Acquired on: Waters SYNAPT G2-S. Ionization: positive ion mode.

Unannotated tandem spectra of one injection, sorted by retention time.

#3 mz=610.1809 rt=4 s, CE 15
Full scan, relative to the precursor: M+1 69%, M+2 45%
m/z,norm. int.
147.0658,42
149.0470,8
221.0844,60
222.0881,12
223.0822,11
266.9978,68
267.9984,20
268.9899,8
281.0501,57
282.0508,23
283.0486,13
355.0695,100
356.0678,25
356.0762,12
357.0686,14
400.9843,16
402.9843,9
415.0330,12

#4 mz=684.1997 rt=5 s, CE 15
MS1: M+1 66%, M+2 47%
m/z,norm. int.
147.0657,32
207.0319,40
208.0336,9
221.0834,39
222.0849,9
266.9984,30
281.0499,35
283.0468,9
324.9846,18
341.0171,100
342.0177,45
343.0135,21
355.0682,41
356.0682,12
357.0683,9
400.9829,17
429.0877,72
430.0902,11

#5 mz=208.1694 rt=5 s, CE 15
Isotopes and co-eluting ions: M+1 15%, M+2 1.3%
m/z,norm. int.
104.0484,4
120.0840,3
122.0972,4
123.0687,4
138.0997,3
138.1136,3
151.1258,4
162.0911,27
163.0953,4
165.1155,9
176.1080,23
177.1149,15
178.1220,41
192.1378,100
193.1445,60
194.1451,4
194.1530,6
208.1709,92

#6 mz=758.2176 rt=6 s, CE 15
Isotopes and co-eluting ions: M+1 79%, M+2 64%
m/z,norm. int.
147.0653,23
207.0321,17
221.0848,21
266.9986,12
281.0503,100
282.0496,23
283.0488,14
299.0601,7
326.9646,6
341.0175,37
355.0677,18
415.0357,10
429.0897,11
430.0874,7
503.1041,12
505.1049,7
758.2121,6
758.2273,7

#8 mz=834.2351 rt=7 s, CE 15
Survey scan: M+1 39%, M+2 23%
m/z,norm. int.
147.0640,25
207.0317,16
221.0846,54
222.0845,21
266.9978,42
267.9955,14
281.0510,90
282.0467,15
282.0530,44
283.0503,26
341.0176,51
342.0150,16
343.0184,17
355.0699,100
356.0668,59
357.0660,60
429.0867,14
834.2335,28

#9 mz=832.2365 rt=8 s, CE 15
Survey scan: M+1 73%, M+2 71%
m/z,norm. int.
147.0648,9
207.0323,16
221.0836,46
222.0872,11
266.9972,28
281.0498,65
282.0523,7
283.0464,9
326.9634,11
341.0164,24
342.0194,7
355.0680,100
356.0669,29
357.0668,15
400.9833,10
415.0333,12
429.0864,7
832.2404,8

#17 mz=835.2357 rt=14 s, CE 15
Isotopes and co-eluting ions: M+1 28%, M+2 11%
m/z,norm. int.
148.0714,22
207.0330,19
221.0849,68
222.0836,32
223.0794,37
266.9969,27
268.9921,27
281.0499,73
283.0443,23
283.0525,19
341.0172,19
342.0147,17
355.0683,100
356.0680,46
357.0667,94
358.0688,19
415.0340,16
835.2369,21

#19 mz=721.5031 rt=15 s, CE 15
m/z,norm. int.
112.8942,54
120.9661,77
241.7281,60
299.7913,96
326.7108,68
405.7865,49
426.7126,45
430.3335,54
493.7363,47
498.4208,47
543.4856,53
545.5550,61
594.1483,53
646.7615,46
655.4119,89
668.1934,61
721.4936,55
721.5116,100

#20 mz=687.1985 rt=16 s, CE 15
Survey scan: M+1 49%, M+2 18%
m/z,norm. int.
147.0645,29
207.0334,45
221.0822,43
222.0796,43
222.0894,32
223.0829,50
266.9978,50
281.0503,42
341.0160,62
342.0224,81
343.0097,86
343.0204,100
344.0113,65
355.0706,27
357.0670,34
358.0683,28
430.0899,27
431.0878,82

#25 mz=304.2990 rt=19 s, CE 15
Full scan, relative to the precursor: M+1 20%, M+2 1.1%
m/z,norm. int.
148.0940,3
187.9072,3
195.1827,4
205.1126,3
212.2361,100
213.2356,4
213.2419,20
214.2448,5
222.9375,5
224.0473,4
229.2029,4
250.9620,5
251.0725,4
262.1783,19
266.9900,4
275.8152,4
301.7329,3
304.2974,70

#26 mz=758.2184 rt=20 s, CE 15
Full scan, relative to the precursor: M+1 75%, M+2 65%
m/z,norm. int.
147.0645,12
149.0463,8
207.0321,23
221.0842,28
266.9973,9
281.0499,100
282.0515,21
283.0476,18
326.9647,20
341.0114,13
341.0186,37
342.0160,9
355.0689,21
415.0327,16
416.0346,7
429.0858,16
503.1021,8
758.2179,7

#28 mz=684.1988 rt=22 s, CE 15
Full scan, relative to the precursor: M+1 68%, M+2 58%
m/z,norm. int.
147.0663,16
207.0321,33
208.0320,9
221.0846,29
266.9983,23
267.9988,13
281.0458,10
281.0518,25
324.9857,15
341.0171,100
342.0189,37
343.0125,19
355.0691,29
356.0711,10
400.9819,14
401.9874,9
429.0861,43
430.0851,16

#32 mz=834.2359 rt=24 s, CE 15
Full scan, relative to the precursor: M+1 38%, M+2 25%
m/z,norm. int.
147.0674,16
149.0439,15
207.0319,36
221.0847,67
222.0864,22
223.0818,18
266.9993,35
267.9981,24
281.0524,58
282.0492,55
283.0461,23
341.0178,14
342.0169,21
355.0690,100
356.0688,87
357.0601,18
357.0681,43
834.2322,22

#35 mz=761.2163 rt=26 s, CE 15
m/z,norm. int.
147.0643,30
207.0341,45
221.0853,28
222.0890,33
223.0807,26
268.9935,28
281.0511,100
282.0503,52
283.0454,64
326.9811,23
328.9663,23
341.0152,47
342.0183,56
343.0166,48
344.0155,68
355.0702,26
505.0993,23
761.2262,24

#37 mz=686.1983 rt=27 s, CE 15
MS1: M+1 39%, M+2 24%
m/z,norm. int.
147.0639,30
207.0333,40
208.0334,19
209.0282,18
221.0864,31
222.0826,30
267.0021,31
281.0483,18
283.0457,21
341.0172,57
342.0177,53
343.0159,100
344.0143,24
355.0659,19
356.0682,51
357.0707,26
400.9846,17
430.0855,44

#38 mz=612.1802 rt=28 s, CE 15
m/z,norm. int.
147.0652,34
149.0435,24
221.0837,81
222.0869,32
223.0817,25
266.9986,100
268.9961,70
281.0504,35
282.0499,34
283.0472,66
287.8901,27
355.0691,55
356.0620,28
356.0703,48
357.0639,54
358.0717,22
401.9828,22
402.9863,26

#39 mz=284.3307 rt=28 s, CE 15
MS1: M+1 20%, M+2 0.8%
m/z,norm. int.
100.0393,7
118.9217,4
131.0585,4
144.0786,4
177.9901,3
178.9626,4
184.1662,5
198.1483,4
207.0126,5
213.0311,3
230.1931,4
240.2316,4
240.2637,3
243.8003,3
252.9498,4
266.9943,3
268.9773,5
284.3313,100

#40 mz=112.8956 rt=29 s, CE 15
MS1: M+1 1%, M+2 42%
m/z,norm. int.
111.3275,100

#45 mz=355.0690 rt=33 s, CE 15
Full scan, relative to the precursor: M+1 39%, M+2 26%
m/z,norm. int.
143.0921,24
158.1580,26
222.9361,32
229.2095,33
250.9674,59
251.9681,29
256.9619,18
266.9978,100
267.0049,30
267.9989,42
285.0046,19
296.2918,19
296.9194,16
297.1408,20
311.9667,17
340.1876,21
340.1950,17
347.8470,16

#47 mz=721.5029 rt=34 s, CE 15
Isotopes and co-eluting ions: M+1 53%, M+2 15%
m/z,norm. int.
114.8919,34
126.1366,100
160.9030,39
172.1521,18
202.8866,23
211.1340,21
217.1529,34
243.2131,17
330.7610,17
374.8273,18
389.7258,18
437.2208,20
548.5452,18
576.9449,21
627.1218,29
707.4479,31
721.4964,26
721.5096,51

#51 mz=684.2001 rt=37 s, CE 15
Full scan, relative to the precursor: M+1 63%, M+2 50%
m/z,norm. int.
147.0657,24
207.0318,30
221.0823,40
225.0415,11
267.0002,27
281.0494,19
324.9832,9
341.0171,100
342.0176,27
343.0142,24
355.0676,39
356.0692,11
357.0643,12
401.9858,9
429.0884,55
430.0851,24
431.0811,14
684.2005,14

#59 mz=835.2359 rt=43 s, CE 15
m/z,norm. int.
221.0825,79
222.0857,39
223.0847,30
266.9996,40
281.0500,64
282.0430,19
282.0490,25
282.0591,22
283.0491,40
341.0187,19
343.0145,23
355.0655,40
355.0737,29
356.0643,23
356.0736,78
357.0641,100
415.0352,19
835.2296,32

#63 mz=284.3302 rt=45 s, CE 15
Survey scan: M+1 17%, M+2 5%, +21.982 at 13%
m/z,norm. int.
128.0435,6
131.8252,5
151.0507,6
156.0582,6
169.1513,7
178.9690,10
186.0897,7
190.1434,8
191.1416,7
194.9591,7
211.0164,6
224.9151,6
239.1048,7
240.2320,10
243.1165,9
250.9627,8
284.3264,100
284.3333,99

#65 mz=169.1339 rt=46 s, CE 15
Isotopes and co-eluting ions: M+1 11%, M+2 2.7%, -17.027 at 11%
m/z,norm. int.
108.0577,45
110.0966,66
111.0844,37
111.0898,37
112.0952,46
139.0570,100
142.0717,44

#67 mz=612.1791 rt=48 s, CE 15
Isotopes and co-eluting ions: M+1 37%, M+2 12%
m/z,norm. int.
147.0662,66
221.0859,69
222.0839,30
266.0225,35
266.9974,100
268.0025,49
268.9974,57
269.9980,33
281.0502,67
282.0525,60
283.0464,50
355.0685,76
356.0682,88
357.0591,48
357.0698,60
401.9926,34
402.9857,37
612.1796,32

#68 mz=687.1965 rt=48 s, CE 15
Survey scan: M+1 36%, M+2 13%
m/z,norm. int.
207.0324,34
208.0272,29
209.0336,35
221.0822,61
222.0882,30
223.0787,20
267.0012,61
281.0490,21
283.0512,21
341.0153,56
342.0171,50
343.0109,64
343.0180,41
344.0149,25
355.0726,20
357.0642,34
402.9837,21
431.0811,100

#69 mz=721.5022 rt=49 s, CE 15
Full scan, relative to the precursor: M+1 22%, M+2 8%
m/z,norm. int.
112.8959,100
113.9328,29
114.8965,46
116.8889,31
149.0964,42
283.2586,28
327.2593,44
347.7373,30
365.0621,28
392.1833,31
418.8564,30
506.8535,45
551.1768,38
557.0234,34
558.3394,32
671.7967,39
697.4576,30
721.4993,47

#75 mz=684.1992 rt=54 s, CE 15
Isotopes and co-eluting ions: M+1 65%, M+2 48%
m/z,norm. int.
147.0645,23
207.0330,37
221.0841,40
222.0831,9
266.9980,25
267.9978,9
281.0483,16
281.0553,8
324.9866,8
341.0171,100
342.0174,36
343.0144,18
355.0670,29
356.0694,8
400.9826,15
429.0865,55
430.0834,15
431.0839,17

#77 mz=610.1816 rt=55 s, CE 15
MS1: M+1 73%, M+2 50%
m/z,norm. int.
147.0657,25
149.0445,14
207.0314,9
221.0834,45
222.0878,9
266.9987,80
267.9974,18
281.0493,43
282.0465,9
285.0111,9
326.9669,21
355.0681,100
356.0637,17
356.0733,24
357.0609,8
357.0698,19
400.9872,23
401.9816,11

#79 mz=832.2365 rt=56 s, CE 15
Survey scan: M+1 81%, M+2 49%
m/z,norm. int.
147.0660,21
149.0439,10
207.0317,24
221.0833,54
266.9987,51
281.0507,96
282.0473,9
282.0571,8
326.9618,11
341.0155,32
342.0193,7
355.0692,100
356.0697,35
357.0633,12
357.0721,9
400.9776,9
415.0362,13
832.2283,15

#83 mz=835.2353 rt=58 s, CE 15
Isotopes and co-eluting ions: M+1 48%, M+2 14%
m/z,norm. int.
221.0838,67
223.0801,15
223.0875,19
234.1863,13
266.9946,22
267.0040,14
267.9971,21
268.9910,19
268.9976,18
281.0515,35
282.0515,35
283.0508,27
343.0123,22
355.0698,100
356.0656,38
357.0625,61
358.0608,22
358.0698,24

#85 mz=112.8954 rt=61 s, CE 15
m/z,norm. int.
104.1726,42
104.5360,79
105.1957,100
106.3137,45
108.2337,45

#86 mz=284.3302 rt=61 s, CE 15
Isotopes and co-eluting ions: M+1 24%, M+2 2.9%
m/z,norm. int.
105.0679,6
112.0770,10
118.0857,4
120.0565,6
129.0675,5
179.0669,5
184.1719,6
203.1170,4
204.9872,7
205.1684,5
210.1112,5
213.1109,6
227.1330,5
236.1467,5
251.9704,5
251.9857,8
266.2463,6
284.3293,100

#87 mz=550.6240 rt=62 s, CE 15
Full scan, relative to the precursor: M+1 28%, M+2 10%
m/z,norm. int.
112.8949,2
121.1021,2
132.0762,3
139.1137,2
153.0695,2
201.0730,2
294.2012,3
295.7327,2
296.3301,3
298.3456,17
299.3494,4
333.6504,2
414.7077,2
439.1991,5
461.2400,2
495.2647,2
507.0965,2
550.6255,100

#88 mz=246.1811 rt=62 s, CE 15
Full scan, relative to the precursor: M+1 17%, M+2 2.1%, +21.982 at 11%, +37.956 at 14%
m/z,norm. int.
109.0527,19
111.0936,20
115.0522,30
117.1027,20
123.0773,17
123.0943,25
128.0728,20
131.0751,24
133.0129,22
137.0691,39
151.1235,17
174.0897,19
175.9616,19
191.0005,100
207.0257,19
207.0324,57
210.0081,32
230.1403,17

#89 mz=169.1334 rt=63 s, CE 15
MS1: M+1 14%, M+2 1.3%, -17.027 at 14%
m/z,norm. int.
100.0928,100
125.1052,83
152.0628,79

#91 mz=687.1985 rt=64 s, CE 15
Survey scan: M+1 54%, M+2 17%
m/z,norm. int.
147.0659,19
209.0305,18
221.0845,41
260.8426,14
266.9946,17
267.0021,22
281.0529,20
283.0440,20
328.9877,17
341.0129,35
341.0231,21
342.0187,100
343.0147,53
344.0150,16
355.0637,17
431.0839,41
432.0836,64
687.1983,20

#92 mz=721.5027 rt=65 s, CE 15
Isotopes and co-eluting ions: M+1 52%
m/z,norm. int.
112.8971,82
114.8927,80
122.8923,42
139.9156,52
148.1017,55
160.8980,45
176.8746,48
178.8720,100
210.1450,92
228.1585,44
231.1427,42
235.1404,41
304.9340,55
428.3877,49
568.1281,65
620.3442,42
661.3461,65
709.6312,55

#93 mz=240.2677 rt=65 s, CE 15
m/z,norm. int.
100.9386,26
128.8834,15
140.9682,16
141.9693,15
142.1585,25
150.0533,27
156.0582,22
156.0719,16
182.0737,13
183.0911,18
183.1133,13
183.1822,17
199.0692,16
206.0992,25
212.0846,17
218.8824,47
227.0804,20
240.2644,100

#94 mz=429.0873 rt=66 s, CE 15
m/z,norm. int.
116.9508,35
147.0670,53
148.0676,43
192.9989,21
207.0323,30
273.1580,26
278.1577,26
311.2934,100
312.2274,27
312.2964,22
324.9870,55
341.0148,69
342.0166,41
342.0229,31
343.0241,22
351.2708,27
400.9851,29
403.3206,22

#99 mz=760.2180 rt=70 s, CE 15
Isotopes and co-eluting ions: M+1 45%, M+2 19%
m/z,norm. int.
147.0663,26
207.0320,31
221.0804,37
221.0888,18
222.0878,19
281.0472,100
281.0545,61
282.0497,98
283.0485,37
326.9632,15
341.0157,62
342.0193,34
343.0168,30
355.0727,18
415.0324,22
429.0884,20
504.1029,20
760.2177,37

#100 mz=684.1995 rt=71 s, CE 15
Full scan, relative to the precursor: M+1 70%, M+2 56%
m/z,norm. int.
147.0652,31
149.0450,13
207.0323,40
221.0836,25
222.0858,17
266.9914,11
266.9998,27
281.0521,18
324.9829,12
341.0170,100
342.0131,17
342.0190,13
343.0114,15
355.0681,48
400.9846,14
429.0867,63
430.0936,11
684.1996,17

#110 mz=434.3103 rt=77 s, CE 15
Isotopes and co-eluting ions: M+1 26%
m/z,norm. int.
147.0830,8
191.0812,6
211.1316,7
218.1296,8
219.1101,10
237.1422,7
275.1647,6
275.1780,16
292.1982,15
292.2093,10
293.1897,10
302.1824,22
324.2183,8
347.2986,7
376.2556,100
377.2623,24
392.2072,7
434.3138,65

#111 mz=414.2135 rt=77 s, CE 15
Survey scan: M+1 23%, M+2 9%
m/z,norm. int.
326.9650,1
414.2136,100

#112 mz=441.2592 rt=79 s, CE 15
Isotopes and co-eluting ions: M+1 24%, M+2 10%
m/z,norm. int.
112.8968,66
119.0479,75
158.0949,78
174.0932,54
202.1089,100
253.1375,39
271.1484,43
281.2246,44
298.2209,39
312.1926,55
328.0843,40
331.1346,67
340.3089,38
340.3236,45
345.1193,39
370.3430,41
384.9492,79
397.3041,68

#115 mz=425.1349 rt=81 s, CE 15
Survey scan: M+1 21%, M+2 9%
m/z,norm. int.
103.9737,2
119.0337,2
121.1043,2
121.9051,3
162.8040,2
200.1977,2
249.0882,2
272.1507,2
288.9376,2
309.2770,2
317.3650,2
325.6650,2
326.1858,2
371.8842,3
408.2397,2
409.3888,2
411.3853,3
425.1349,100

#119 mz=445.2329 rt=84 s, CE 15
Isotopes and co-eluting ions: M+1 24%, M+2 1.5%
m/z,norm. int.
133.0503,25
147.0674,49
149.0169,33
155.0878,30
161.0964,31
165.1026,30
185.1294,32
200.1483,27
202.1062,40
259.0127,29
294.9351,37
297.2800,100
324.9839,25
336.0440,27
353.1777,32
353.1848,85
374.3070,35
391.1059,48

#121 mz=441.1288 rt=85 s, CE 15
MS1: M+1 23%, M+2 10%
m/z,norm. int.
111.0453,67
116.1062,39
124.9489,57
147.8293,34
177.9565,37
211.1071,39
259.0091,34
276.0196,48
286.3454,48
298.8611,45
337.2354,54
341.0097,52
343.6855,59
348.6815,40
357.9385,52
423.0092,37
441.1223,88
441.1348,100

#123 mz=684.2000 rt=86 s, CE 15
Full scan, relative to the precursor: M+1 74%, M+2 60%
m/z,norm. int.
147.0654,31
207.0320,47
221.0850,35
266.9974,32
281.0497,21
324.9841,16
341.0160,100
342.0167,31
343.0123,27
355.0685,39
356.0677,18
357.0678,8
400.9889,9
429.0863,74
430.0872,21
431.0792,11
431.0930,10
684.1955,12

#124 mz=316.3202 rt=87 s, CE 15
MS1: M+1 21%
m/z,norm. int.
102.0924,29
115.0372,22
116.9106,24
123.0458,60
123.1185,24
136.0394,21
159.0638,43
171.1244,46
177.0643,22
179.0854,35
198.1826,23
205.1026,45
210.1293,32
216.1232,100
217.0837,23
226.2218,24
236.9506,24
316.3170,99

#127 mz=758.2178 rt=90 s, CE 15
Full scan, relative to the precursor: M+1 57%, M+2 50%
m/z,norm. int.
147.0662,22
149.0439,6
207.0327,12
221.0832,23
266.9970,12
281.0500,100
282.0507,19
283.0520,7
326.9615,13
341.0164,41
342.0170,15
343.0185,8
355.0703,14
415.0319,9
429.0856,14
503.1089,14
504.1031,9
758.2185,7

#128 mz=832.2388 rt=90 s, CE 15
m/z,norm. int.
147.0648,11
207.0329,31
221.0836,75
222.0843,13
266.9997,33
281.0507,92
282.0509,28
283.0471,25
341.0166,34
342.0173,11
355.0701,100
356.0718,28
357.0639,18
357.0717,10
400.9809,11
415.0336,11
429.0869,11
832.2318,16

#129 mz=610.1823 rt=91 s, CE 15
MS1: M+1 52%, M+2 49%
m/z,norm. int.
147.0643,22
182.8487,17
221.0830,43
222.0856,18
223.0835,9
250.9682,9
265.0224,10
266.9970,81
268.0003,11
281.0498,60
282.0482,8
326.9628,19
355.0677,100
356.0704,33
357.0647,26
400.9814,25
401.9819,8
402.9780,7

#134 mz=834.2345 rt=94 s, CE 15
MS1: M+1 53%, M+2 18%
m/z,norm. int.
147.0640,55
207.0331,28
221.0833,100
266.9979,42
281.0491,87
282.0512,57
283.0476,37
326.9601,22
341.0166,53
342.0194,22
343.0129,25
355.0681,82
356.0701,99
357.0649,44
357.0743,20
401.9819,21
415.0385,21
834.2288,34

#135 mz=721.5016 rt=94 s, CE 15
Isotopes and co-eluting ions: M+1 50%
m/z,norm. int.
160.8999,71
178.1178,77
233.1906,60
281.0521,58
306.2741,52
340.3213,82
341.2366,56
415.9771,76
449.5227,63
464.3750,52
467.3505,60
512.5982,76
564.3251,56
585.8336,87
628.3365,63
712.5543,55
713.4438,52
721.5085,100

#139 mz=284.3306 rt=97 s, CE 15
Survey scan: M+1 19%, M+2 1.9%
m/z,norm. int.
100.0757,3
240.2317,10
241.2318,1
268.2634,1
284.3305,100

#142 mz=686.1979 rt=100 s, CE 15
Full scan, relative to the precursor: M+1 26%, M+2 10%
m/z,norm. int.
147.0636,27
207.0308,34
208.0322,52
221.0821,63
222.0865,21
266.9975,69
324.9888,21
341.0145,85
342.0177,100
343.0105,49
343.0191,19
344.0161,23
355.0666,35
356.0696,32
357.0655,28
402.9761,20
430.0834,33
431.0869,55

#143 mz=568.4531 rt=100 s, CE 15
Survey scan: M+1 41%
m/z,norm. int.
112.8962,61
114.8960,51
139.1253,61
163.1097,54
178.8730,56
191.1130,51
227.2042,100
268.2948,82
286.3082,58
288.8960,61
298.3438,61
311.2897,51
324.9781,61
420.7156,54
429.2314,58
531.3853,65
539.3397,54
568.4545,89

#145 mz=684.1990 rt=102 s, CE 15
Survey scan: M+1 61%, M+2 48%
m/z,norm. int.
147.0647,19
207.0323,48
221.0852,48
222.0859,10
266.9987,25
281.0506,24
324.9886,10
341.0171,100
342.0084,8
342.0172,17
343.0171,15
355.0691,37
357.0683,9
400.9823,18
429.0852,56
430.0903,11
431.0824,13
684.1998,13

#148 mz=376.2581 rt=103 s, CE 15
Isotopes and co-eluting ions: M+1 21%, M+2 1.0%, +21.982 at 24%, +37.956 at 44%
m/z,norm. int.
112.8954,10
121.1021,16
125.0711,14
184.0839,11
208.1428,15
271.3181,18
275.1702,62
292.1971,11
292.2029,16
293.1799,14
293.1866,14
293.2061,14
294.1925,14
302.1844,38
304.1246,14
326.9601,11
359.2514,11
376.2540,100
